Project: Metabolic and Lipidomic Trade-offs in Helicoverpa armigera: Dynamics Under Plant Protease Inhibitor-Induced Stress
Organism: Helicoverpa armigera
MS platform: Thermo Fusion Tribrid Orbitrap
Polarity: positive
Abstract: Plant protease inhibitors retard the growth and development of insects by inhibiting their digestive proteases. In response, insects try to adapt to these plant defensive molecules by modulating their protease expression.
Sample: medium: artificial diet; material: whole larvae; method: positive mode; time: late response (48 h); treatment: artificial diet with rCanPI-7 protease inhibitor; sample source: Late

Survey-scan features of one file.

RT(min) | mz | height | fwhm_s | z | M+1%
8.47 | 557.4528 | 4.7e5 | 30 | 1 | 42
8.47 | 701.5034 | 4.7e5 | 8 | 1 | 40
8.47 | 836.6040 | 4.1e5 | 14 | 1 | 40
8.47 | 749.4992 | 4.0e5 | 8 | - | -
8.47 | 820.5417 | 3.9e5 | 10 | 1 | 49
8.47 | 617.4385 | 3.7e5 | 12 | 2 | 75
8.47 | 737.5129 | 3.5e5 | 8 | - | -
8.47 | 619.4266 | 3.2e5 | 12 | - | -
8.47 | 638.4947 | 3.1e5 | 10 | 1 | 40
8.47 | 819.5893 | 3.1e5 | 10 | - | -
8.47 | 751.5162 | 3.1e5 | 12 | - | -
8.47 | 991.4598 | 3.0e5 | 34 | 1 | 43
8.47 | 595.4895 | 2.7e5 | 10 | 1 | 40
8.47 | 767.4995 | 2.7e5 | 6 | - | -
8.47 | 782.5643 | 2.7e5 | 8 | 1 | 42
8.47 | 761.5127 | 2.4e5 | 8 | - | -
8.47 | 638.5308 | 2.2e5 | 12 | - | -
8.47 | 836.5360 | 2.1e5 | 8 | 1 | 50
8.47 | 484.4961 | 2.1e5 | 17 | - | -
8.47 | 311.1830 | 1.7e5 | 15 | - | -
8.47 | 593.4738 | 1.7e5 | 15 | 1 | 37
8.47 | 425.3747 | 1.6e5 | 15 | - | -
8.47 | 882.6019 | 1.5e5 | 17 | 2 | 80
8.47 | 700.4858 | 1.5e5 | 8 | - | -
8.47 | 776.5383 | 1.4e5 | 17 | - | -
8.47 | 794.5264 | 1.4e5 | 10 | 1 | 55
8.47 | 747.5465 | 1.3e5 | 8 | 1 | 56
8.47 | 1059.4465 | 1.3e5 | 36 | 1 | 45
8.47 | 315.2506 | 1.2e5 | 23 | - | -
8.47 | 898.5856 | 1.1e5 | 14 | - | -
8.47 | 733.5609 | 1.1e5 | 15 | - | -
8.47 | 631.4296 | 1.0e5 | 12 | - | -
8.47 | 467.2761 | 9.7e4 | 14 | - | -
8.47 | 475.3747 | 9.3e4 | 14 | - | -
8.47 | 635.4216 | 9.3e4 | 8 | - | -
8.47 | 299.2559 | 9.0e4 | 34 | - | -
8.47 | 407.3645 | 8.7e4 | 14 | - | -
8.47 | 281.2454 | 8.1e4 | 32 | - | -
8.47 | 759.4956 | 8.0e4 | 8 | - | -
8.47 | 628.5107 | 8.0e4 | 17 | - | -
8.47 | 587.4632 | 7.4e4 | 36 | - | -
8.47 | 275.1984 | 7.3e4 | 15 | - | -
8.47 | 738.5472 | 7.2e4 | 8 | - | -
8.47 | 652.5102 | 6.6e4 | 30 | - | -
8.50 | 758.5730 | 1.2e6 | 10 | 1 | 45
8.50 | 790.5542 | 1.1e6 | 12 | 1 | 46
8.50 | 666.5260 | 8.8e5 | 14 | 1 | 62
8.50 | 937.5740 | 6.3e5 | 8 | - | -
8.50 | 613.4391 | 6.2e5 | 10 | 1 | 48
8.50 | 608.4844 | 5.3e5 | 12 | 1 | 39
8.50 | 725.5012 | 4.9e5 | 8 | - | -
8.50 | 551.4634 | 4.9e5 | 27 | 1 | 35
8.50 | 838.5514 | 4.3e5 | 10 | 1 | 54
8.50 | 820.6014 | 4.1e5 | 14 | - | -
8.50 | 812.5361 | 4.1e5 | 8 | 1 | 36
8.50 | 840.6352 | 4.0e5 | 12 | 1 | 46
8.50 | 592.4893 | 2.9e5 | 23 | 1 | 41
8.50 | 489.3092 | 2.8e5 | 15 | 1 | 24
8.50 | 860.5886 | 2.4e5 | 12 | 2 | 81
8.50 | 895.6090 | 2.4e5 | 14 | 2 | 71
8.50 | 633.5047 | 2.3e5 | 17 | 1 | 38
8.50 | 719.5024 | 2.2e5 | 8 | - | -
8.50 | 970.4816 | 2.1e5 | 62 | 1 | 39
8.50 | 842.5835 | 2.1e5 | 8 | - | -
8.50 | 589.4399 | 2.0e5 | 10 | 1 | 42
8.50 | 660.4215 | 1.8e5 | 12 | - | -
8.50 | 312.3237 | 1.6e5 | 21 | - | -
8.50 | 794.5857 | 1.5e5 | 10 | - | -
8.50 | 647.4952 | 1.5e5 | 14 | - | -
8.50 | 484.5015 | 1.5e5 | 14 | - | -
8.50 | 949.5054 | 1.3e5 | 28 | - | -
8.50 | 1098.6806 | 1.3e5 | 8 | - | -
8.50 | 573.4472 | 1.2e5 | 8 | - | -
8.50 | 384.3809 | 1.1e5 | 10 | - | -
8.50 | 584.4845 | 1.1e5 | 30 | - | -
8.50 | 741.5466 | 1.0e5 | 10 | - | -
8.50 | 643.4502 | 9.3e4 | 17 | - | -
8.50 | 423.3009 | 9.2e4 | 8 | - | -
8.50 | 606.4685 | 8.6e4 | 17 | - | -
8.50 | 582.4177 | 7.9e4 | 17 | - | -
8.50 | 922.4400 | 7.3e4 | 10 | - | -
8.54 | 681.5369 | 1.5e6 | 27 | 1 | 43
8.54 | 668.5421 | 1.1e6 | 23 | 1 | 44
8.54 | 506.4507 | 8.2e5 | 15 | 1 | 38
8.54 | 484.4480 | 5.7e5 | 17 | - | -
8.54 | 834.5804 | 2.4e5 | 12 | 1 | 51
8.54 | 714.5469 | 2.3e5 | 15 | 1 | 44
8.54 | 874.5999 | 1.5e5 | 17 | - | -
8.54 | 664.5107 | 1.5e5 | 15 | - | -
8.57 | 697.6537 | 6.1e5 | 9 | 1 | 50
8.57 | 873.5964 | 2.9e5 | 15 | 2 | 91
8.57 | 838.5756 | 2.9e5 | 15 | 2 | 99
8.60 | 774.5601 | 9.2e5 | 25 | 1 | 45
8.60 | 595.4252 | 5.2e5 | 17 | 2 | 79
8.60 | 962.6682 | 5.0e5 | 9 | 1 | 70
8.60 | 817.0645 | 3.7e5 | 17 | 1 | 22
8.60 | 321.3129 | 2.5e5 | 13 | 1 | 18
8.60 | 934.6811 | 1.1e5 | 11 | - | -
8.60 | 586.5368 | 1.1e5 | 19 | - | -
8.60 | 934.5633 | 8.8e4 | 9 | - | -
8.60 | 322.3083 | 8.6e4 | 11 | - | -
8.60 | 640.5111 | 8.5e4 | 15 | - | -
8.60 | 875.1009 | 7.0e4 | 13 | - | -
8.63 | 955.5633 | 1.2e6 | 13 | 1 | 61
8.63 | 729.5343 | 7.2e5 | 15 | 1 | 49
8.63 | 961.6454 | 3.4e5 | 13 | 1 | 24
8.63 | 730.4975 | 2.6e5 | 24 | 1 | 39
8.63 | 429.3699 | 2.1e5 | 11 | - | -
8.63 | 766.4603 | 1.9e5 | 20 | 1 | 66
8.63 | 774.5238 | 1.4e5 | 21 | 1 | 56
8.63 | 1007.5767 | 1.2e5 | 13 | - | -
8.63 | 669.4655 | 1.1e5 | 32 | - | -
8.63 | 766.7024 | 9.4e4 | 11 | - | -
8.63 | 233.6569 | 8.5e4 | 9 | - | -
8.63 | 819.5036 | 7.6e4 | 11 | - | -
8.66 | 772.5430 | 1.0e6 | 20 | 1 | 45
8.66 | 1128.7910 | 4.2e5 | 13 | 1 | 79
8.66 | 851.5834 | 3.0e5 | 17 | 2 | 90
8.66 | 395.3645 | 1.5e5 | 13 | - | -
8.66 | 792.5786 | 1.3e5 | 13 | - | -
8.66 | 585.5890 | 7.2e4 | 13 | - | -
8.69 | 635.4954 | 1.0e6 | 15 | 1 | 38
8.69 | 573.4122 | 5.8e5 | 13 | 2 | 70
8.69 | 794.5499 | 5.4e5 | 15 | 2 | 74
8.69 | 768.5080 | 3.2e5 | 11 | - | -
8.69 | 928.5338 | 2.4e5 | 36 | 1 | 30
8.69 | 714.5026 | 2.2e5 | 20 | 1 | 55
8.69 | 796.6095 | 2.1e5 | 13 | 1 | 40
8.69 | 379.2565 | 1.8e5 | 19 | 1 | 23
8.69 | 657.4777 | 1.1e5 | 13 | - | -
8.72 | 647.5083 | 5.2e5 | 17 | 1 | 41
8.72 | 874.5386 | 3.0e5 | 15 | 1 | 46
8.72 | 510.4848 | 1.8e5 | 28 | - | -
8.72 | 420.3160 | 1.3e5 | 37 | - | -
8.72 | 651.5151 | 7.7e4 | 22 | - | -
8.72 | 508.2716 | 7.0e4 | 37 | - | -
8.72 | 575.4278 | 6.7e4 | 11 | 2 | 54
8.75 | 756.5129 | 7.9e5 | 20 | 1 | 45
8.75 | 1084.7652 | 6.1e5 | 15 | 1 | 59
8.75 | 551.3994 | 4.6e5 | 13 | 2 | 65
8.75 | 829.5707 | 3.9e5 | 15 | 2 | 105
8.75 | 431.1588 | 2.1e5 | 13 | - | -
8.75 | 656.4480 | 1.7e5 | 11 | 1 | 48
8.75 | 431.1621 | 1.3e5 | 9 | - | -
8.75 | 296.2279 | 8.2e4 | 38 | - | -
8.75 | 431.1983 | 7.5e4 | 11 | - | -
8.75 | 553.4795 | 7.4e4 | 26 | - | -
8.78 | 661.5110 | 1.5e6 | 17 | 1 | 42
8.78 | 773.0387 | 5.7e5 | 17 | 2 | 80
8.78 | 807.5577 | 3.8e5 | 17 | 2 | 98
8.78 | 683.4934 | 1.5e5 | 11 | 1 | 45
8.78 | 553.4151 | 8.1e4 | 9 | - | -
8.78 | 1170.7375 | 6.7e4 | 22 | - | -
8.81 | 574.3736 | 1.0e6 | 13 | 1 | 29
8.81 | 663.5273 | 9.0e5 | 15 | 1 | 51
8.81 | 750.5241 | 6.4e5 | 15 | 2 | 83
8.81 | 419.3127 | 4.3e5 | 35 | - | -
8.81 | 441.2946 | 2.9e5 | 33 | 1 | 29
8.81 | 744.5364 | 1.1e5 | 11 | 1 | 41
8.81 | 752.5836 | 9.1e4 | 11 | 1 | 49
8.81 | 511.4882 | 7.1e4 | 28 | - | -
8.85 | 685.5111 | 6.3e5 | 11 | 1 | 44
8.85 | 740.5181 | 5.4e5 | 22 | - | -
8.85 | 405.2721 | 2.5e5 | 13 | 1 | 26
8.85 | 591.4002 | 1.4e5 | 13 | - | -
8.85 | 596.4485 | 8.5e4 | 9 | - | -
8.85 | 945.5579 | 7.4e4 | 45 | - | -
8.88 | 1040.7392 | 8.9e5 | 13 | 1 | 63
8.88 | 728.5109 | 5.3e5 | 17 | 2 | 88
8.88 | 297.2767 | 4.2e5 | 15 | 1 | 19
8.88 | 785.5448 | 4.1e5 | 17 | 2 | 92
8.88 | 468.4744 | 3.1e5 | 15 | 1 | 30
8.88 | 826.5334 | 2.4e5 | 13 | 1 | 53
8.88 | 579.4954 | 1.9e5 | 22 | 1 | 34
8.88 | 529.3863 | 1.2e5 | 15 | 2 | 60
8.88 | 265.2507 | 1.1e5 | 15 | - | -
8.88 | 447.3439 | 8.9e4 | 30 | - | -
8.88 | 558.3789 | 7.7e4 | 7 | - | -
8.88 | 618.5416 | 6.7e4 | 9 | - | -
8.91 | 403.3519 | 4.7e5 | 13 | 1 | 28
8.91 | 784.4864 | 4.1e5 | 13 | 1 | 52
8.91 | 1044.7718 | 1.2e5 | 11 | 1 | 61
8.91 | 612.4435 | 1.1e5 | 11 | - | -
8.91 | 507.4165 | 9.1e4 | 13 | - | -
8.94 | 536.5003 | 3.6e5 | 15 | 1 | 36
8.94 | 763.5316 | 3.4e5 | 17 | 2 | 87
8.94 | 398.3965 | 2.2e5 | 13 | 1 | 29
8.94 | 659.5086 | 1.8e5 | 17 | 1 | 39
8.94 | 751.5145 | 8.8e4 | 11 | - | -
8.94 | 365.3752 | 7.6e4 | 21 | - | -
8.97 | 709.5081 | 1.4e6 | 13 | 1 | 47
8.97 | 706.4980 | 5.4e5 | 17 | 2 | 88
8.97 | 398.3421 | 4.8e5 | 15 | 1 | 32
8.97 | 936.6137 | 2.3e5 | 13 | 1 | 77
8.97 | 507.2685 | 2.2e5 | 32 | - | -
8.97 | 941.5690 | 1.4e5 | 11 | 1 | 56
8.97 | 799.4774 | 1.2e5 | 15 | 1 | 57
8.97 | 684.5367 | 8.9e4 | 17 | - | -
8.97 | 529.3238 | 7.1e4 | 51 | - | -
9.00 | 996.7130 | 1.0e6 | 15 | 1 | 53
9.00 | 731.4894 | 3.4e5 | 13 | 1 | 46
9.00 | 1000.7447 | 1.7e5 | 11 | 1 | 65
9.00 | 786.5233 | 1.6e5 | 11 | 1 | 49
9.00 | 867.4640 | 1.0e5 | 15 | - | -
9.00 | 429.3334 | 8.7e4 | 13 | - | -
9.00 | 617.3987 | 8.1e4 | 13 | - | -
9.00 | 953.6511 | 7.8e4 | 15 | 2 | 109
9.03 | 586.5003 | 6.8e5 | 22 | 1 | 39
9.03 | 684.4850 | 5.2e5 | 17 | 2 | 67
9.03 | 741.5200 | 4.0e5 | 26 | 2 | 75
9.03 | 500.4641 | 1.3e5 | 26 | 1 | 35
9.03 | 597.5051 | 1.3e5 | 21 | - | -
9.03 | 745.5808 | 8.7e4 | 15 | - | -
9.03 | 760.5899 | 7.3e4 | 15 | 1 | 44
9.03 | 665.5430 | 7.1e4 | 23 | - | -
9.06 | 716.5627 | 2.0e5 | 13 | 1 | 56
9.06 | 760.4869 | 1.6e5 | 13 | 1 | 49
9.06 | 760.5430 | 1.0e5 | 47 | 1 | 45
9.06 | 1066.7544 | 7.5e4 | 7 | - | -
9.09 | 952.6871 | 9.1e5 | 13 | 1 | 51
9.09 | 802.5333 | 8.7e5 | 15 | 1 | 48
9.09 | 752.5178 | 3.9e5 | 19 | 1 | 44
9.09 | 662.4720 | 3.9e5 | 15 | 2 | 73
9.09 | 820.6015 | 2.2e5 | 15 | 1 | 48
9.09 | 931.6381 | 1.3e5 | 17 | 2 | 102
9.09 | 493.4371 | 1.2e5 | 11 | - | -
9.09 | 475.4267 | 1.1e5 | 13 | - | -
9.09 | 533.4292 | 8.7e4 | 9 | - | -
9.09 | 488.3912 | 8.7e4 | 17 | - | -
9.09 | 528.4741 | 7.8e4 | 11 | - | -
9.13 | 498.4848 | 8.9e5 | 19 | 1 | 33
9.13 | 956.7186 | 2.9e5 | 11 | 1 | 59
9.13 | 719.5057 | 2.8e5 | 17 | 2 | 81
9.13 | 744.5356 | 1.3e5 | 19 | 1 | 59
9.13 | 689.4924 | 8.9e4 | 23 | - | -
9.13 | 507.4371 | 8.6e4 | 26 | - | -
9.13 | 1154.7431 | 7.2e4 | 11 | - | -
9.16 | 591.4559 | 4.4e5 | 23 | 1 | 33
9.16 | 909.6253 | 2.2e5 | 19 | 2 | 112
9.16 | 505.2865 | 1.6e5 | 9 | - | -
9.16 | 547.5161 | 8.7e4 | 11 | - | -
9.16 | 547.4304 | 7.8e4 | 38 | - | -
9.19 | 736.4865 | 1.2e6 | 15 | 1 | 45
9.19 | 742.5782 | 5.3e5 | 15 | 1 | 48
9.19 | 747.5334 | 2.6e5 | 11 | 1 | 45
9.19 | 697.4927 | 2.1e5 | 19 | 2 | 78
9.19 | 675.4799 | 1.6e5 | 21 | 2 | 89
9.19 | 780.4505 | 9.3e4 | 11 | - | -
9.19 | 599.4249 | 7.8e4 | 17 | - | -
9.22 | 407.3644 | 1.5e6 | 13 | 1 | 34
9.22 | 617.4712 | 9.9e5 | 24 | 1 | 33
9.22 | 908.6613 | 6.3e5 | 15 | 1 | 55
9.22 | 640.4588 | 3.2e5 | 17 | 2 | 68
9.22 | 637.5109 | 2.4e5 | 38 | 1 | 39
9.22 | 649.5112 | 1.6e5 | 21 | 1 | 42
9.22 | 595.4079 | 1.4e5 | 13 | - | -
9.22 | 610.4638 | 1.2e5 | 11 | - | -
9.22 | 595.4896 | 1.2e5 | 15 | - | -
9.22 | 758.4684 | 1.2e5 | 11 | 1 | 54
9.22 | 429.3673 | 9.1e4 | 11 | - | -
9.22 | 770.5286 | 8.9e4 | 17 | - | -
9.22 | 339.3022 | 8.5e4 | 11 | - | -
9.22 | 792.5703 | 7.8e4 | 21 | - | -
9.22 | 896.6174 | 7.8e4 | 11 | - | -
9.22 | 640.5109 | 7.5e4 | 40 | - | -
9.22 | 790.5838 | 6.7e4 | 34 | - | -
9.25 | 530.4532 | 1.5e6 | 13 | 1 | 36
9.25 | 523.3513 | 1.3e6 | 13 | 1 | 33
9.25 | 529.4328 | 6.3e5 | 13 | 1 | 33
9.25 | 442.4014 | 3.4e5 | 13 | 1 | 35
9.25 | 540.4228 | 3.3e5 | 13 | 1 | 34
9.25 | 887.6121 | 3.0e5 | 17 | 2 | 112
9.25 | 912.6926 | 3.0e5 | 13 | - | -
9.25 | 589.4789 | 2.9e5 | 25 | 1 | 25
9.25 | 430.9109 | 1.7e5 | 98 | - | -
9.25 | 516.4376 | 1.6e5 | 11 | 1 | 34
9.25 | 618.4462 | 1.5e5 | 15 | 2 | 61
9.25 | 343.2970 | 8.0e4 | 11 | - | -
9.25 | 325.2866 | 6.9e4 | 11 | - | -
9.28 | 702.5026 | 6.2e5 | 19 | 1 | 41
9.28 | 758.5285 | 5.4e5 | 19 | - | -
9.28 | 874.6043 | 1.2e5 | 15 | 2 | 84
9.28 | 429.3479 | 1.2e5 | 13 | - | -
9.28 | 666.4747 | 1.1e5 | 11 | 2 | 80
9.28 | 772.5883 | 8.7e4 | 19 | - | -
9.28 | 566.8850 | 8.3e4 | 58 | - | -
9.28 | 652.5105 | 8.2e4 | 19 | - | -
9.28 | 420.8821 | 7.7e4 | 67 | - | -
9.31 | 615.3642 | 8.1e5 | 25 | 1 | 48
9.31 | 800.5158 | 4.2e5 | 17 | 1 | 43
9.31 | 850.5387 | 4.0e5 | 13 | 1 | 46
9.31 | 606.5053 | 3.6e5 | 28 | 1 | 38
9.31 | 865.5993 | 3.6e5 | 19 | 2 | 101
9.31 | 631.4542 | 2.1e5 | 15 | 2 | 66
9.31 | 852.5912 | 1.7e5 | 11 | 2 | 81
9.31 | 670.4633 | 1.5e5 | 9 | - | -
9.31 | 637.3461 | 1.4e5 | 26 | - | -
9.31 | 715.5341 | 1.4e5 | 21 | - | -
9.31 | 667.5296 | 1.2e5 | 13 | - | -
9.31 | 653.9685 | 1.2e5 | 17 | - | -
9.31 | 833.5122 | 1.1e5 | 9 | - | -
9.31 | 434.3033 | 1.1e5 | 13 | - | -
9.31 | 619.4756 | 9.9e4 | 17 | - | -
9.31 | 777.5792 | 9.2e4 | 15 | 1 | 59
9.31 | 596.4330 | 8.7e4 | 23 | - | -
9.31 | 885.4614 | 7.8e4 | 8 | - | -
9.35 | 649.4976 | 8.4e5 | 17 | 1 | 43
9.35 | 876.5543 | 5.0e5 | 21 | 1 | 53
9.35 | 864.6356 | 3.5e5 | 13 | 1 | 40
9.35 | 644.5423 | 2.8e5 | 11 | 1 | 34
9.35 | 691.5577 | 2.1e5 | 11 | - | -
9.35 | 732.5128 | 1.4e5 | 19 | - | -
9.35 | 611.4606 | 1.3e5 | 43 | - | -
9.35 | 645.4660 | 1.2e5 | 34 | - | -
9.35 | 881.5097 | 1.1e5 | 19 | - | -
9.35 | 900.5543 | 9.7e4 | 19 | - | -
9.35 | 571.4686 | 9.4e4 | 28 | 1 | 48
9.35 | 533.3370 | 9.1e4 | 107 | 2 | 60
9.35 | 609.5050 | 8.9e4 | 21 | - | -
9.35 | 590.4734 | 7.1e4 | 26 | - | -
9.38 | 843.5862 | 4.0e5 | 19 | 2 | 99
9.38 | 631.4763 | 3.8e5 | 9 | 1 | 34
9.38 | 609.4407 | 3.6e5 | 13 | 2 | 64
9.38 | 830.5783 | 2.7e5 | 13 | 2 | 106
9.38 | 759.5325 | 2.5e5 | 32 | - | -
9.38 | 868.6667 | 2.4e5 | 9 | 1 | 57
9.38 | 644.4618 | 1.7e5 | 11 | - | -
9.38 | 635.5205 | 1.1e5 | 23 | 1 | 36
9.38 | 760.5899 | 1.0e5 | 13 | - | -
9.38 | 859.5280 | 7.9e4 | 17 | 1 | 63
9.41 | 670.5579 | 6.9e5 | 25 | 1 | 42
9.41 | 368.3861 | 6.0e5 | 15 | 1 | 26
9.41 | 697.5680 | 8.2e4 | 21 | - | -
9.44 | 774.5597 | 1.1e6 | 25 | 1 | 50
9.44 | 661.5240 | 9.5e5 | 15 | 1 | 42
9.44 | 647.4818 | 5.9e5 | 13 | 1 | 41
9.44 | 407.2876 | 5.6e5 | 26 | 1 | 24
9.44 | 395.3856 | 3.3e5 | 15 | 1 | 33
9.44 | 808.5654 | 2.7e5 | 21 | 2 | 94
9.44 | 720.5366 | 2.4e5 | 11 | 1 | 44
9.44 | 642.5264 | 2.3e5 | 28 | - | -
9.44 | 379.2565 | 2.2e5 | 21 | - | -
9.44 | 671.4619 | 1.3e5 | 13 | - | -
9.44 | 691.4870 | 1.1e5 | 21 | - | -
9.44 | 417.3674 | 1.0e5 | 13 | - | -
9.44 | 725.4915 | 8.1e4 | 13 | - | -
9.44 | 797.5455 | 6.9e4 | 17 | - | -
9.44 | 754.5780 | 6.8e4 | 13 | - | -
9.44 | 482.5264 | 6.7e4 | 9 | - | -
9.47 | 656.4903 | 6.1e5 | 19 | 1 | 23
9.47 | 821.5733 | 4.6e5 | 17 | 2 | 88
9.47 | 615.4948 | 4.4e5 | 15 | 1 | 42
9.47 | 587.4278 | 4.4e5 | 11 | 2 | 63
9.47 | 622.4481 | 3.0e5 | 17 | 2 | 66
9.47 | 766.5333 | 2.8e5 | 17 | 1 | 43
9.47 | 627.4555 | 2.4e5 | 30 | 1 | 39
9.47 | 621.5157 | 2.3e5 | 21 | 1 | 36
9.47 | 621.4429 | 1.8e5 | 24 | - | -
9.47 | 763.4924 | 1.3e5 | 9 | - | -
9.47 | 623.5039 | 1.1e5 | 28 | - | -
9.47 | 615.4348 | 9.9e4 | 28 | - | -
9.47 | 989.6797 | 9.2e4 | 13 | 2 | 118
9.50 | 577.4790 | 1.3e6 | 23 | 1 | 39
9.50 | 695.5055 | 6.4e5 | 15 | 1 | 41
9.50 | 691.5340 | 5.2e5 | 15 | 1 | 41
9.50 | 686.4712 | 4.1e5 | 17 | 1 | 35
9.50 | 786.5528 | 3.7e5 | 19 | 1 | 44
9.50 | 794.5282 | 2.4e5 | 15 | 1 | 53
9.50 | 622.5365 | 2.0e5 | 28 | 1 | 41
9.50 | 1156.8229 | 1.5e5 | 11 | 1 | 64
9.50 | 616.4167 | 1.2e5 | 11 | - | -
9.53 | 709.5683 | 3.5e5 | 30 | 1 | 46
9.53 | 613.4788 | 3.4e5 | 15 | - | -
9.53 | 691.5581 | 1.8e5 | 9 | 1 | 60
9.53 | 824.6410 | 1.3e5 | 11 | - | -
9.53 | 619.5010 | 8.7e4 | 11 | - | -
9.57 | 800.0620 | 3.9e5 | 19 | 1 | 19
9.57 | 605.4714 | 3.0e5 | 30 | 1 | 37
9.57 | 750.4995 | 2.0e5 | 22 | - | -
9.57 | 785.5109 | 1.8e5 | 32 | - | -
9.57 | 767.4790 | 1.2e5 | 15 | - | -
9.57 | 1182.8384 | 1.2e5 | 13 | 1 | 74
9.60 | 1154.7428 | 1.2e6 | 11 | 1 | 65
9.60 | 764.5401 | 3.8e5 | 15 | 2 | 87
9.60 | 1159.6987 | 3.5e5 | 11 | 1 | 109
9.60 | 405.2719 | 2.2e5 | 15 | - | -
9.60 | 967.6669 | 2.0e5 | 15 | 2 | 111
9.60 | 614.5678 | 2.0e5 | 13 | - | -
9.60 | 482.4903 | 2.0e5 | 13 | - | -
9.60 | 793.4937 | 1.2e5 | 17 | - | -
9.60 | 540.4581 | 1.0e5 | 21 | - | -
9.60 | 523.4328 | 7.5e4 | 13 | - | -
9.63 | 631.4882 | 1.2e6 | 24 | 1 | 35
9.63 | 788.5387 | 1.1e6 | 11 | 1 | 25
9.63 | 703.5339 | 1.0e6 | 15 | 1 | 35
9.63 | 685.5087 | 9.7e5 | 20 | 1 | 41
9.63 | 684.4789 | 8.7e5 | 11 | 1 | 67
9.63 | 762.5232 | 8.0e5 | 13 | 1 | 33
9.63 | 629.4714 | 6.6e5 | 36 | - | -
9.63 | 648.5157 | 5.6e5 | 24 | 1 | 65
